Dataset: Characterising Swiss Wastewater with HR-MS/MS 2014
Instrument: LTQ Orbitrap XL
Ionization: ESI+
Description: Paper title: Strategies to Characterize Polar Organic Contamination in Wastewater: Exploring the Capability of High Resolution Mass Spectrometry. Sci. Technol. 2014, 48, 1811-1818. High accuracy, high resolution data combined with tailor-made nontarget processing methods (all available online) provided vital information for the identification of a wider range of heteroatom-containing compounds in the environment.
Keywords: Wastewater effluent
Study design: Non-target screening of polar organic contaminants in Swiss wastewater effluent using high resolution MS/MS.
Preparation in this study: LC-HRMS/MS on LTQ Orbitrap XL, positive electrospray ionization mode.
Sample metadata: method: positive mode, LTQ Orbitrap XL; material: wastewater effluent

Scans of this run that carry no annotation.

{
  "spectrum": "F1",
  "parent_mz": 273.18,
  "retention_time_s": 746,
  "ions": [[94.922,0.11],[109.018,0.15],[122.908,0.19],[179.061,0.56],[197.035,0.92],[227.064,0.32],[241.046,0.13],[245.204,0.11],[255.065,1.00],[255.986,0.22]]
}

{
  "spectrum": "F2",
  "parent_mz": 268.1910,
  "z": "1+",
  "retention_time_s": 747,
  "ions": [[155.047,0.14],[176.145,0.11],[183.124,0.14],[200.064,0.11],[226.116,0.16],[233.070,0.15],[236.110,0.17],[240.203,0.11],[250.018,0.75],[250.989,1.00]]
}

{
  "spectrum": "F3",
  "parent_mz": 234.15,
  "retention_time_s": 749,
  "ions": [[146.017,0.07],[148.040,0.05],[176.049,0.10],[178.022,0.12],[187.950,0.28],[191.983,0.30],[199.067,0.07],[206.100,0.15],[216.059,0.68],[216.950,1.00]]
}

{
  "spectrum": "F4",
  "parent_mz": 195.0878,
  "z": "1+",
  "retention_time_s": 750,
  "ions": [[132.934,0.09],[135.087,0.16],[137.912,0.96],[148.996,0.26],[153.044,0.29],[162.888,0.40],[164.929,0.15],[167.055,0.36],[177.000,1.00],[180.101,0.22]]
}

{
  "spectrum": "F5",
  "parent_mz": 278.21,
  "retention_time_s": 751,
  "ions": [[145.026,0.08],[193.077,0.06],[201.074,0.19],[209.883,0.30],[231.976,0.14],[235.928,0.17],[246.085,0.20],[249.227,0.11],[260.213,1.00],[263.094,0.15]]
}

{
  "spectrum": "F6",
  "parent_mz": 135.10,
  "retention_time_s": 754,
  "ions": [[89.871,0.54],[102.872,0.66],[107.005,1.00]]
}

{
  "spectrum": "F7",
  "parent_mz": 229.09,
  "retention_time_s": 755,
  "ions": [[150.865,0.59],[154.929,0.08],[159.093,0.09],[169.029,0.15],[172.960,0.16],[187.016,0.19],[193.007,0.13],[201.012,0.15],[210.932,1.00],[212.042,0.12]]
}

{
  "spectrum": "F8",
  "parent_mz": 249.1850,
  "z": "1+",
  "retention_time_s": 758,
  "ions": [[174.031,0.05],[190.146,0.11],[193.957,0.08],[204.143,0.06],[208.087,0.08],[232.032,1.00],[232.954,0.25]]
}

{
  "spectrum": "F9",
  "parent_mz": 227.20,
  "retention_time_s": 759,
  "ions": [[152.974,0.09],[158.899,0.10],[167.019,0.08],[170.986,0.18],[181.034,0.20],[184.995,0.13],[190.976,0.20],[194.970,0.13],[199.033,0.13],[208.966,1.00]]
}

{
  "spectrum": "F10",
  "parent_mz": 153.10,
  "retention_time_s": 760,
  "ions": [[84.018,0.23],[86.956,0.07],[93.027,0.09],[94.956,0.15],[111.064,0.19],[120.892,1.00],[125.019,0.21],[135.015,0.81],[135.848,0.13]]
}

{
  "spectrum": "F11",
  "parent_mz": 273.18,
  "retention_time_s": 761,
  "ions": [[109.009,0.08],[179.225,0.28],[197.067,0.56],[199.060,0.08],[214.956,0.08],[227.008,0.20],[231.024,0.07],[240.867,0.07],[245.208,0.12],[255.037,1.00]]
}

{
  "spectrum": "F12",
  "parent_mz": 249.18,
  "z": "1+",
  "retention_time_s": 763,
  "ions": [[175.015,0.04],[189.031,0.11],[193.007,0.05],[203.072,0.05],[207.082,0.05],[212.963,0.06],[231.060,1.00],[231.986,0.15]]
}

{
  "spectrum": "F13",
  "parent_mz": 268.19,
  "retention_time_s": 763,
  "ions": [[182.927,0.80],[212.076,0.16],[222.271,0.18],[226.027,0.17],[232.069,0.49],[233.104,0.18],[236.100,0.17],[240.266,0.24],[250.101,1.00],[251.126,0.51]]
}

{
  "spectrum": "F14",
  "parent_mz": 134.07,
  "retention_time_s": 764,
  "ions": [[87.833,0.05],[89.078,0.19],[100.824,0.19],[101.917,1.00]]
}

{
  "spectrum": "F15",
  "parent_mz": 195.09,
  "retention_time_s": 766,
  "ions": [[120.895,0.16],[133.055,0.25],[135.003,0.15],[137.916,0.84],[149.085,0.15],[151.069,0.12],[162.888,0.41],[167.053,0.23],[177.084,1.00],[180.012,0.18]]
}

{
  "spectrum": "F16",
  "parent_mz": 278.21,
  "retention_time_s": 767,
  "ions": [[190.058,0.12],[193.045,0.13],[209.872,0.31],[232.190,0.15],[234.110,0.12],[235.048,0.12],[236.012,1.00],[250.110,0.13],[260.083,0.71],[263.165,0.78]]
}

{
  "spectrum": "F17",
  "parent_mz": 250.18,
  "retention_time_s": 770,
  "ions": [[162.027,0.04],[190.115,0.13],[194.024,0.16],[204.006,0.08],[208.141,0.06],[214.172,0.05],[218.096,0.06],[222.023,0.05],[232.032,1.00],[232.979,0.31]]
}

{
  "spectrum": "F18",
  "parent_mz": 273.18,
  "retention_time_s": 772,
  "ions": [[122.992,0.06],[178.983,0.07],[197.016,0.44],[213.006,0.08],[227.038,0.15],[228.962,0.08],[241.069,0.14],[244.975,0.21],[255.013,1.00],[256.092,0.08]]
}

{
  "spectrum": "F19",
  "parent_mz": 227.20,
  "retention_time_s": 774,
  "ions": [[152.973,0.10],[158.891,0.09],[166.992,0.07],[171.016,0.09],[180.980,0.15],[185.126,0.09],[191.047,0.19],[195.010,0.20],[199.003,0.12],[208.974,1.00]]
}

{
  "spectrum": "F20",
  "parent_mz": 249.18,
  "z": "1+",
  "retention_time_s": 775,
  "ions": [[174.975,0.05],[189.087,0.12],[193.066,0.07],[203.086,0.08],[206.989,0.05],[213.138,0.06],[231.011,1.00],[232.035,0.16]]
}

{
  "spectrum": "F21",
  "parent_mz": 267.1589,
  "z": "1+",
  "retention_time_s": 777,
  "ions": [[129.991,0.13],[150.130,0.14],[170.990,0.13],[182.956,0.33],[218.197,0.15],[222.249,0.27],[232.073,0.14],[235.882,0.13],[250.046,1.00],[250.891,0.29]]
}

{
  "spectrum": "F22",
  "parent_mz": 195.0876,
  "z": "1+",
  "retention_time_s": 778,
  "ions": [[88.954,0.10],[120.925,0.12],[134.980,0.21],[137.903,1.00],[139.078,0.10],[149.033,0.23],[153.078,0.14],[166.908,0.12],[176.954,0.83],[179.905,0.18]]
}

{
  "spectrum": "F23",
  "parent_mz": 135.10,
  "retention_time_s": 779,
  "ions": [[89.937,0.23],[93.000,0.05],[102.954,1.00],[107.061,0.96]]
}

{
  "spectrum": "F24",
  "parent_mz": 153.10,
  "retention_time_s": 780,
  "ions": [[58.902,0.06],[83.914,0.21],[92.998,0.07],[94.907,1.00],[106.979,0.21],[109.051,0.45],[110.960,0.09],[120.900,0.67],[134.908,0.95],[135.944,0.10]]
}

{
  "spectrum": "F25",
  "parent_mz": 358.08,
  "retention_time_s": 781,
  "ions": [[173.922,0.25],[322.947,0.08],[340.091,0.09],[340.943,1.00]]
}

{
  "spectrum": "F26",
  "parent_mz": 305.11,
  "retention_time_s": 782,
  "ions": [[152.997,0.65],[168.947,1.00],[202.865,0.04],[212.254,0.12],[213.036,0.27],[245.199,0.08],[259.029,0.14],[273.200,0.10],[277.043,0.05],[286.951,0.92]]
}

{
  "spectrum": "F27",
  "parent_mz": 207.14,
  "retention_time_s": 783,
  "ions": [[88.887,0.23],[123.060,0.25],[132.953,0.38],[148.960,0.22],[150.921,0.60],[161.107,0.23],[165.019,0.27],[179.013,0.22],[188.996,1.00],[191.962,0.28]]
}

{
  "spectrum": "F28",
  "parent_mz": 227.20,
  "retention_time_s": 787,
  "ions": [[158.974,0.10],[165.082,0.10],[167.085,0.14],[171.070,0.13],[181.016,0.14],[185.005,0.12],[190.955,0.22],[195.081,0.34],[199.176,0.23],[209.063,1.00]]
}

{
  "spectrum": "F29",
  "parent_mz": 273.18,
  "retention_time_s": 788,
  "ions": [[179.009,0.05],[185.118,0.05],[197.072,0.21],[199.135,0.07],[213.060,0.11],[227.103,0.15],[231.123,0.05],[240.956,0.04],[255.028,1.00],[256.155,0.10]]
}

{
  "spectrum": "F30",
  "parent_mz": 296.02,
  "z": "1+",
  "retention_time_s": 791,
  "ions": [[214.042,0.13],[215.049,1.00],[250.018,0.13]]
}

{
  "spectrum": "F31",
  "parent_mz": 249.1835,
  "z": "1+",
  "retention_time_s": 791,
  "ions": [[161.106,0.04],[188.988,0.16],[191.093,0.04],[203.035,0.11],[205.127,0.06],[207.038,0.06],[213.152,0.05],[231.020,1.00],[232.071,0.22]]
}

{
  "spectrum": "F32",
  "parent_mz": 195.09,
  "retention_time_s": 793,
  "ions": [[88.993,0.11],[120.980,0.09],[132.826,0.11],[134.998,0.11],[137.866,0.99],[138.947,0.12],[148.965,0.15],[162.944,0.10],[167.068,0.20],[176.913,1.00]]
}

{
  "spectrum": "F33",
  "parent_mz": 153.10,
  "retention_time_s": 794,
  "ions": [[81.076,0.05],[94.889,1.00],[97.035,0.39],[106.998,0.08],[109.010,0.50],[110.919,0.11],[124.908,0.16],[134.945,0.65],[135.961,0.11],[139.066,0.06]]
}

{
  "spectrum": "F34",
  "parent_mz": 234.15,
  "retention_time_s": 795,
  "ions": [[112.970,0.07],[113.907,0.06],[160.053,0.06],[177.963,0.06],[188.093,0.12],[191.038,0.09],[191.983,0.53],[205.898,0.12],[215.979,0.30],[216.964,1.00]]
}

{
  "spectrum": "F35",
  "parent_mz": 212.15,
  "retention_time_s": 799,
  "ions": [[118.965,0.37],[120.042,0.22],[125.948,0.28],[134.015,0.10],[162.960,0.10],[170.017,1.00],[179.872,0.11],[184.074,0.17],[193.981,0.99],[195.106,0.20]]
}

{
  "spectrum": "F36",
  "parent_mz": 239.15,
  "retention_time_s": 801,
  "ions": [[177.032,0.13],[182.085,0.67],[193.082,0.15],[195.014,0.20],[197.091,0.18],[203.082,0.16],[207.062,0.20],[208.923,0.12],[211.045,0.18],[220.991,1.00]]
}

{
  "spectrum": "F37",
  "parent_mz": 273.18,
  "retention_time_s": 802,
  "ions": [[180.070,0.11],[197.004,0.28],[199.134,0.05],[213.146,0.10],[217.000,0.25],[227.083,0.84],[237.128,0.08],[245.032,0.24],[255.033,1.00],[256.011,0.25]]
}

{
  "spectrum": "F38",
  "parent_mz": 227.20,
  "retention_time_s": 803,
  "ions": [[157.022,0.14],[167.088,0.13],[171.007,0.17],[177.067,0.11],[181.103,0.13],[185.069,0.15],[191.078,0.15],[194.988,0.45],[199.043,0.12],[208.955,1.00]]
}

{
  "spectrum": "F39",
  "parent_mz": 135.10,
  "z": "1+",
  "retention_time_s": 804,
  "ions": [[91.056,0.09],[92.912,0.70],[102.972,0.70],[106.933,1.00],[116.872,0.08],[119.125,0.21]]
}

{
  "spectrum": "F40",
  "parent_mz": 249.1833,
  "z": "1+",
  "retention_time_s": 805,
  "ions": [[133.047,0.05],[175.130,0.05],[187.118,0.05],[188.979,0.18],[192.971,0.08],[203.055,0.15],[206.993,0.07],[213.097,0.05],[231.067,1.00],[231.902,0.05]]
}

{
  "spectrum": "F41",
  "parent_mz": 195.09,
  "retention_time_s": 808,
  "ions": [[88.930,0.09],[125.049,0.11],[132.960,0.11],[134.953,0.13],[137.986,0.67],[139.060,0.13],[149.051,0.19],[152.826,0.11],[166.966,0.11],[176.949,1.00]]
}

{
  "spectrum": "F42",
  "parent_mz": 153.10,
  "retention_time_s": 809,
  "ions": [[92.932,0.06],[94.925,1.00],[97.000,0.31],[109.001,0.67],[111.070,0.16],[125.108,0.07],[134.963,0.68],[135.934,0.05]]
}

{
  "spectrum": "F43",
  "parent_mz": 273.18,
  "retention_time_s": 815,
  "ions": [[179.038,0.12],[179.928,0.48],[197.063,0.15],[213.000,0.10],[227.034,0.60],[231.014,0.09],[241.058,0.12],[244.984,0.22],[255.000,1.00],[256.138,0.19]]
}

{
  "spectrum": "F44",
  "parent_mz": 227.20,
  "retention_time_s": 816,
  "ions": [[152.951,0.16],[157.037,0.19],[158.876,0.34],[166.931,0.18],[170.943,0.19],[184.968,0.13],[191.152,0.21],[195.064,0.47],[198.978,0.32],[208.995,1.00]]
}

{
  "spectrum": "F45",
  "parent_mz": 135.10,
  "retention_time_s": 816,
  "ions": [[80.952,0.06],[89.914,0.11],[102.917,1.00],[106.952,0.14]]
}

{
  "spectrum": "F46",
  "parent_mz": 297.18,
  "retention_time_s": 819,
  "ions": [[209.196,0.20],[213.081,0.04],[222.841,0.04],[237.013,0.04],[251.015,0.22],[254.985,0.04],[260.950,0.04],[265.087,0.10],[279.063,1.00],[280.014,0.06]]
}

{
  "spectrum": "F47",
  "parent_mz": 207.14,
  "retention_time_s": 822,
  "ions": [[88.870,0.15],[122.891,0.15],[132.899,0.49],[144.911,0.15],[147.004,0.18],[151.109,0.46],[161.056,0.19],[164.912,0.20],[174.984,0.11],[189.014,1.00]]
}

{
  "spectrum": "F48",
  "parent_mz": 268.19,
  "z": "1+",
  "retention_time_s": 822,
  "ions": [[135.986,0.46],[168.050,0.13],[183.083,0.19],[218.083,0.29],[226.098,0.12],[236.147,0.12],[240.127,0.12],[250.036,1.00],[251.164,0.16],[253.068,0.13]]
}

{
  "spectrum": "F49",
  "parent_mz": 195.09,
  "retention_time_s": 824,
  "ions": [[88.998,0.14],[124.879,0.13],[134.927,0.16],[137.868,1.00],[138.982,0.14],[149.033,0.23],[153.039,0.21],[163.020,0.34],[166.993,0.28],[176.947,0.92]]
}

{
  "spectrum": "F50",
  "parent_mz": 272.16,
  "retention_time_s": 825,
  "ions": [[85.890,0.34],[103.910,0.16],[118.948,0.11],[145.050,0.14],[166.037,0.42],[178.991,1.00],[187.011,0.16],[198.880,0.25],[254.053,0.28],[254.995,0.53]]
}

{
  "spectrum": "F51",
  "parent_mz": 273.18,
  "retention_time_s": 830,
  "ions": [[179.074,0.10],[196.962,0.23],[199.003,0.08],[200.003,0.07],[213.009,0.15],[227.076,0.36],[228.973,0.08],[231.051,0.07],[245.061,0.13],[255.031,1.00]]
}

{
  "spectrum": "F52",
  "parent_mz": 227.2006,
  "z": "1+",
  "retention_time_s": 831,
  "ions": [[157.094,0.13],[158.892,0.27],[171.022,0.18],[180.968,0.12],[184.068,0.11],[185.042,0.12],[191.104,0.18],[195.064,0.32],[199.072,0.18],[209.006,1.00]]
}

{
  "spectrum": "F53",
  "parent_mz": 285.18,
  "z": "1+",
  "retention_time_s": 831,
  "ions": [[160.907,0.28],[186.953,0.35],[222.828,0.94],[225.162,0.13],[239.065,0.25],[240.967,0.16],[243.176,0.12],[252.968,0.36],[266.970,1.00],[267.953,0.10]]
}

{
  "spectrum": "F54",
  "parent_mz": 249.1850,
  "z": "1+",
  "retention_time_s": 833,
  "ions": [[175.032,0.04],[189.021,0.11],[192.981,0.23],[203.072,0.10],[213.080,0.05],[231.047,1.00],[233.070,0.05]]
}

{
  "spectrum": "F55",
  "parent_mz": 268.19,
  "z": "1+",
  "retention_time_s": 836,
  "ions": [[136.019,0.33],[157.098,0.21],[183.054,0.38],[195.026,0.17],[218.148,0.42],[236.180,0.15],[237.049,0.23],[250.048,1.00],[251.007,0.34],[253.106,0.16]]
}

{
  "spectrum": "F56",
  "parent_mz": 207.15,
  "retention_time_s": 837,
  "ions": [[88.921,0.21],[122.887,0.09],[132.942,0.34],[136.931,0.53],[144.969,0.18],[146.909,0.19],[150.968,0.47],[160.976,0.18],[164.993,0.12],[189.031,1.00]]
}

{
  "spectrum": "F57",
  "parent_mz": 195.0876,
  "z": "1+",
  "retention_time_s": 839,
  "ions": [[88.964,0.37],[120.877,0.12],[132.975,0.39],[134.941,0.12],[137.857,0.95],[149.042,0.28],[150.899,0.26],[162.848,0.43],[167.119,0.12],[177.055,1.00]]
}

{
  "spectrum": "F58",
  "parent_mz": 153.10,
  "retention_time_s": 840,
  "ions": [[94.878,0.14],[107.045,0.06],[109.027,0.06],[110.989,0.18],[120.891,1.00],[135.029,0.37],[135.959,0.07],[138.949,0.06]]
}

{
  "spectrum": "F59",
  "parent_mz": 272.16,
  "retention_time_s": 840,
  "ions": [[85.969,0.70],[119.013,0.35],[140.015,0.28],[166.045,0.70],[170.989,0.38],[187.146,1.00],[198.944,0.54],[230.055,0.52],[254.024,0.98],[254.950,0.40]]
}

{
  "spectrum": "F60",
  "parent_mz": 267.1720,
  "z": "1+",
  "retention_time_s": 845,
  "ions": [[98.877,0.43],[135.056,0.19],[154.804,0.43],[183.047,0.67],[210.915,0.96],[217.023,0.77],[225.007,0.31],[234.980,0.35],[239.070,0.43],[249.045,1.00]]
}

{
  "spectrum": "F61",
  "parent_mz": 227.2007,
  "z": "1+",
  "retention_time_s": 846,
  "ions": [[126.909,0.11],[167.096,0.07],[171.038,0.23],[181.022,0.11],[183.982,0.17],[185.099,0.16],[191.054,0.31],[194.985,0.30],[199.040,0.08],[208.979,1.00]]
}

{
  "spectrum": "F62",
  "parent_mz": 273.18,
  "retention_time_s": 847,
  "ions": [[179.001,0.06],[188.051,0.09],[197.001,0.17],[215.076,0.07],[225.027,0.06],[227.042,0.29],[229.008,0.10],[236.980,0.05],[244.913,0.04],[255.030,1.00]]
}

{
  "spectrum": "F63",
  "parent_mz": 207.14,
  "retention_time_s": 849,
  "ions": [[89.014,0.11],[133.021,0.32],[136.925,0.59],[144.998,0.16],[146.975,0.14],[150.917,0.43],[164.927,0.11],[174.992,0.13],[178.931,0.11],[189.024,1.00]]
}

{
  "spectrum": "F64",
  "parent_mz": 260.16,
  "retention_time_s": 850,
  "ions": [[97.964,0.41],[110.095,0.20],[118.937,0.60],[125.992,0.20],[158.924,0.22],[188.149,0.18],[227.896,0.21],[241.913,1.00],[243.056,0.53],[244.925,0.35]]
}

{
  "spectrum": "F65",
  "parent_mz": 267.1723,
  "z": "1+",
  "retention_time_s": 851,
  "ions": [[154.846,0.45],[155.898,0.15],[162.026,0.10],[183.166,0.17],[211.038,0.36],[211.923,1.00],[226.139,0.37],[240.119,0.11],[250.144,0.37],[251.023,0.15]]
}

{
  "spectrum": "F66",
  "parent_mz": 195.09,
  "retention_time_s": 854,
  "ions": [[88.936,0.25],[124.852,0.07],[132.896,0.38],[137.033,0.05],[137.991,1.00],[149.070,0.22],[151.052,0.08],[152.955,0.05],[163.035,0.15],[176.934,0.52]]
}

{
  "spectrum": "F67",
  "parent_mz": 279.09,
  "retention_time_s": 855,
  "ions": [[148.877,1.00],[204.187,0.12],[204.844,0.87],[222.876,0.08]]
}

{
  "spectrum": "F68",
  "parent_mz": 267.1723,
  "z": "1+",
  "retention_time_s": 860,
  "ions": [[98.853,0.43],[154.839,0.51],[210.922,1.00],[249.041,0.04]]
}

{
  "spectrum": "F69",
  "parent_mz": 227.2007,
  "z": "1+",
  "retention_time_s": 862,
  "ions": [[158.907,0.16],[166.979,0.10],[170.899,0.14],[180.982,0.08],[182.934,0.08],[185.107,0.06],[191.147,0.12],[195.151,0.17],[199.057,0.16],[208.993,1.00]]
}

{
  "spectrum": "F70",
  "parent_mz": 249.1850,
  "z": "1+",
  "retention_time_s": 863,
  "ions": [[161.135,0.25],[174.944,0.06],[176.058,0.22],[189.083,0.18],[191.074,0.07],[193.042,0.12],[206.950,0.11],[213.068,0.08],[221.115,0.09],[231.061,1.00]]
}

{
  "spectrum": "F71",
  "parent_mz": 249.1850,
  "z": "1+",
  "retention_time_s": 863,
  "ions": [[62.081,0.05],[112.938,0.05],[118.077,0.09],[131.946,0.05],[133.064,0.18],[133.101,0.11],[147.118,0.06],[150.067,0.06],[161.096,1.00],[231.173,0.09]]
}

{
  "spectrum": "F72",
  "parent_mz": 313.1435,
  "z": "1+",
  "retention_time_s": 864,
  "ions": [[154.017,0.72],[169.969,1.00],[250.970,0.14],[255.114,0.12],[268.967,0.38],[278.975,0.10],[283.102,0.17],[287.018,0.08],[297.024,0.85],[298.031,0.14]]
}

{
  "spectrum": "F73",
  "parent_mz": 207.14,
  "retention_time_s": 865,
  "ions": [[88.981,0.29],[129.076,0.13],[132.884,0.70],[136.950,0.33],[144.894,0.34],[146.963,0.23],[150.998,1.00],[161.054,0.16],[174.891,0.42],[189.011,0.96]]
}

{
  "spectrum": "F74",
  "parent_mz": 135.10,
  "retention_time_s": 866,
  "ions": [[88.833,0.04],[90.081,0.14],[102.846,1.00],[106.554,0.14]]
}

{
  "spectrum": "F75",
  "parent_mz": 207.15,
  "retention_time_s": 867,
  "ions": [[88.861,0.40],[129.122,0.17],[132.927,0.73],[136.924,0.26],[145.001,0.32],[146.935,0.24],[150.936,1.00],[165.022,0.22],[174.872,0.49],[189.031,0.87]]
}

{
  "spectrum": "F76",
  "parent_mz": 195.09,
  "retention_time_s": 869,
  "ions": [[88.950,0.40],[106.957,0.17],[118.934,0.06],[132.906,0.27],[137.903,1.00],[148.832,0.13],[150.985,0.12],[162.949,0.19],[177.076,0.52],[180.081,0.05]]
}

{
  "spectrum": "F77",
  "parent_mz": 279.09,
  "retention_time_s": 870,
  "ions": [[148.915,0.70],[204.844,1.00]]
}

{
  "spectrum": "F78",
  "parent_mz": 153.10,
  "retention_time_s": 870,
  "ions": [[83.037,0.08],[83.946,0.25],[95.024,0.26],[96.946,0.07],[107.944,0.10],[108.981,0.25],[120.918,0.80],[135.015,1.00],[135.910,0.67],[139.083,0.04]]
}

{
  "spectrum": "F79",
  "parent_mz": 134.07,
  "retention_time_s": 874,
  "ions": [[100.993,0.28],[101.912,1.00],[105.877,0.07]]
}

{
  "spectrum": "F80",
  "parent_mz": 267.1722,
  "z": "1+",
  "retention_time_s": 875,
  "ions": [[154.875,0.43],[210.938,1.00]]
}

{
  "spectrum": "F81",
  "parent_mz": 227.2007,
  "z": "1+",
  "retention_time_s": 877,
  "ions": [[134.923,0.08],[158.967,0.17],[171.060,0.16],[181.049,0.12],[184.080,0.08],[185.097,0.26],[191.030,0.21],[194.956,0.18],[199.211,0.11],[208.989,1.00]]
}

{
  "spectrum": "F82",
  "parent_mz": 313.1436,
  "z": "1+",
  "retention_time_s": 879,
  "ions": [[154.031,0.49],[169.943,1.00],[188.928,0.09],[250.951,0.13],[253.007,0.09],[255.181,0.09],[269.047,0.14],[279.035,0.10],[283.014,0.18],[297.015,0.85]]
}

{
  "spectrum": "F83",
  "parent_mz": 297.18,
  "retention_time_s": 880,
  "ions": [[212.916,0.05],[231.093,0.08],[237.120,0.10],[251.103,0.24],[254.986,0.06],[261.087,0.08],[265.124,0.18],[269.049,0.05],[279.059,1.00],[279.997,0.19]]
}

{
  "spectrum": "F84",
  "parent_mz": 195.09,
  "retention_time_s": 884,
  "ions": [[89.000,0.24],[96.939,0.10],[132.928,0.20],[134.970,0.16],[137.938,0.81],[149.014,0.17],[152.994,0.10],[162.925,0.40],[167.012,0.17],[176.945,1.00]]
}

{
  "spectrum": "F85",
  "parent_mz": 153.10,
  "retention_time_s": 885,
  "ions": [[68.917,0.07],[73.083,0.07],[83.968,0.99],[93.000,0.05],[106.917,0.06],[107.917,0.10],[111.047,0.97],[125.112,1.00],[139.083,0.07]]
}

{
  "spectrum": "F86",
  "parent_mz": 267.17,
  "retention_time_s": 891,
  "ions": [[154.913,0.46],[194.933,0.09],[207.141,0.08],[210.982,1.00],[223.038,0.10],[224.828,0.11],[231.102,0.10],[235.028,0.14],[239.021,0.09],[249.133,0.67]]
}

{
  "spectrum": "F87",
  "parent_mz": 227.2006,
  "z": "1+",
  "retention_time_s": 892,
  "ions": [[134.925,0.11],[157.047,0.28],[158.879,0.27],[171.029,0.12],[180.991,0.17],[184.957,0.31],[191.037,0.29],[195.034,0.32],[199.060,0.10],[209.013,1.00]]
}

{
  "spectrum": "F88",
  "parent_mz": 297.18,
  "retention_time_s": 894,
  "ions": [[133.072,0.07],[208.860,0.08],[212.973,0.19],[241.016,0.08],[251.112,0.31],[253.260,0.10],[265.047,0.24],[269.096,0.08],[279.006,1.00],[280.015,0.31]]
}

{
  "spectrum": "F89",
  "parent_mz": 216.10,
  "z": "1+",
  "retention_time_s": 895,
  "ions": [[133.150,0.15],[145.101,0.13],[155.964,0.11],[159.877,0.15],[173.021,0.18],[174.119,1.00],[181.094,0.10],[183.969,0.09],[197.987,0.62],[198.935,0.50]]
}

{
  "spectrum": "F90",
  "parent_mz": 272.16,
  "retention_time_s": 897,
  "ions": [[170.998,0.19],[174.155,0.21],[178.880,0.18],[199.032,1.00],[214.049,0.14],[230.033,0.12],[240.139,0.13],[247.080,0.13],[253.902,0.49],[254.899,0.14]]
}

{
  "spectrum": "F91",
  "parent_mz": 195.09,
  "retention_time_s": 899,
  "ions": [[88.978,0.18],[132.949,0.09],[137.864,1.00],[148.954,0.18],[151.032,0.12],[162.042,0.07],[162.835,0.44],[167.007,0.25],[177.032,0.79],[177.857,0.07]]
}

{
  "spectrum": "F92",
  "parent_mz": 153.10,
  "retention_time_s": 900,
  "ions": [[83.932,0.09],[94.992,0.17],[120.907,1.00],[124.992,0.05],[134.968,0.21]]
}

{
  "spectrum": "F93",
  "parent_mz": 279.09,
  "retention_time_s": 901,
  "ions": [[148.839,0.61],[200.903,0.57],[204.843,1.00],[222.923,0.10],[233.051,0.04],[246.963,0.34],[260.939,0.16],[262.135,0.05]]
}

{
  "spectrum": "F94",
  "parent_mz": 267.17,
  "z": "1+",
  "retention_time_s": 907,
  "ions": [[98.945,0.18],[154.883,0.15],[182.990,0.15],[207.017,0.22],[210.865,0.26],[225.018,0.28],[235.037,0.18],[236.860,0.14],[249.073,1.00],[252.252,0.12]]
}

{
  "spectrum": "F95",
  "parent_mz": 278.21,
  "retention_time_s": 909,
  "ions": [[201.028,0.16],[210.060,0.18],[235.991,0.06],[259.901,0.15],[261.069,1.00]]
}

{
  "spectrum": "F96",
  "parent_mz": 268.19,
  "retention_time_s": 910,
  "ions": [[193.973,0.33],[211.968,0.62],[215.148,0.22],[224.982,0.38],[225.998,1.00],[228.007,0.27],[235.980,0.61],[237.074,0.40],[240.066,0.28],[251.178,0.26]]
}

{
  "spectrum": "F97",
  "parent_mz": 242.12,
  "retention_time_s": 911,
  "ions": [[185.981,0.18],[198.110,0.06],[200.078,0.22],[223.985,1.00]]
}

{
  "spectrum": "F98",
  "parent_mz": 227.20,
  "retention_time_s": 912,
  "ions": [[156.950,0.17],[162.981,0.17],[170.950,0.15],[181.093,0.11],[182.882,0.09],[184.999,0.18],[191.218,0.15],[195.089,0.25],[198.954,0.19],[209.125,1.00]]
}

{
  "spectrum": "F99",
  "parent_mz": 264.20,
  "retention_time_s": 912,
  "ions": [[206.763,0.04],[208.070,0.13],[217.966,0.04],[219.179,0.07],[222.048,0.20],[231.863,0.05],[236.775,0.04],[246.010,0.28],[246.955,1.00],[248.868,0.05]]
}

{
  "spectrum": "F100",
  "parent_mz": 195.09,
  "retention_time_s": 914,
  "ions": [[89.010,0.15],[111.012,0.08],[120.921,0.07],[134.925,0.11],[137.879,1.00],[149.021,0.08],[163.062,0.06],[167.127,0.06],[174.898,0.08],[177.044,0.56]]
}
